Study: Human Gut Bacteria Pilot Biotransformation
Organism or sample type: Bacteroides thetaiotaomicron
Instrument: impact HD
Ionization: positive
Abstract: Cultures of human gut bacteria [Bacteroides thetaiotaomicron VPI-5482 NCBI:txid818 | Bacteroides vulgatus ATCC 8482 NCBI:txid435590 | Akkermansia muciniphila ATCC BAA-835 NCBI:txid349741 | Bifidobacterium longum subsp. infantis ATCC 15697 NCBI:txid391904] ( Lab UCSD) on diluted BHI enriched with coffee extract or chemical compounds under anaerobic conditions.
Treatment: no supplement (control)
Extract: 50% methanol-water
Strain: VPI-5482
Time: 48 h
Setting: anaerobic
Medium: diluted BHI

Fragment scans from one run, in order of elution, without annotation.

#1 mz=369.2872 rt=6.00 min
        MZ norm. int.
  184.8559         35
  195.0616         44
  324.1234         30
  369.2867        999

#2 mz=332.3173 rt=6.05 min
        MZ norm. int.
   91.0030        786
   92.0070         55
  149.0220         39
  184.8573         57
  240.2453        919
  241.2479        191
  332.3178        999

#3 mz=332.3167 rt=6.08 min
        MZ norm. int.
   91.0026        872
   92.0062         59
  104.9438         27
  184.8589         54
  240.2452        999
  241.2485        203
  332.3181        763

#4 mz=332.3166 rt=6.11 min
        MZ norm. int.
   91.0031        760
   92.0050         34
  184.8576         43
  240.2448        999
  241.2495        154
  332.3173        790

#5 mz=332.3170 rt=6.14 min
        MZ norm. int.
   91.0026        999
   92.0064         95
  107.9205         26
  184.8576         82
  240.2444        785
  241.2487         99
  332.3166        673

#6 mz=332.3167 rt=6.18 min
        MZ norm. int.
   80.8925         40
   91.0023        661
   92.0063         65
  149.0207         36
  184.8579        144
  185.8562         70
  240.2450        999
  241.2454         96
  332.3172        851

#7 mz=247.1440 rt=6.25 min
        MZ norm. int.
   83.0073         80
  104.9436         73
  107.9205        125
  124.0438        999
  148.0571         70
  149.0512         54
  165.0768        167

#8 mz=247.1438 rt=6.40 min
        MZ norm. int.
   65.9740         48
  107.0122         60
  107.9196        120
  124.0441        999
  125.0434         70
  148.0482        155
  165.0799         87
  184.8556         93
  189.0823         40

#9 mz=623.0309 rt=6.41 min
        MZ norm. int.
  184.8571        136
  393.9604        183
  413.9705         98
  415.9676        109
  455.9794         95
  475.9873        121
  477.9847        312
  540.0043        909
  558.0130        284
  623.0325        999

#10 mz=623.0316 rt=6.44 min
        MZ norm. int.
  184.8556         95
  393.9599        128
  413.9667         97
  415.9620        121
  455.9814        152
  475.9907        152
  477.9834        270
  540.0056        709
  558.0157        262
  623.0309        999

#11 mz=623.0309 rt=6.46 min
        MZ norm. int.
  184.8559        162
  393.9603        174
  415.9632        120
  455.9805        141
  475.9863        177
  477.9848        357
  540.0025        881
  541.0011         93
  558.0125        280
  623.0320        999

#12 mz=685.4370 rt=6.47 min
        MZ norm. int.
  174.9977         25
  184.8562        124
  266.8685         24
  284.7914         33
  346.7790        153
  427.3055         24
  446.7163         24
  519.2526        129
  520.2627         55
  685.4387        999
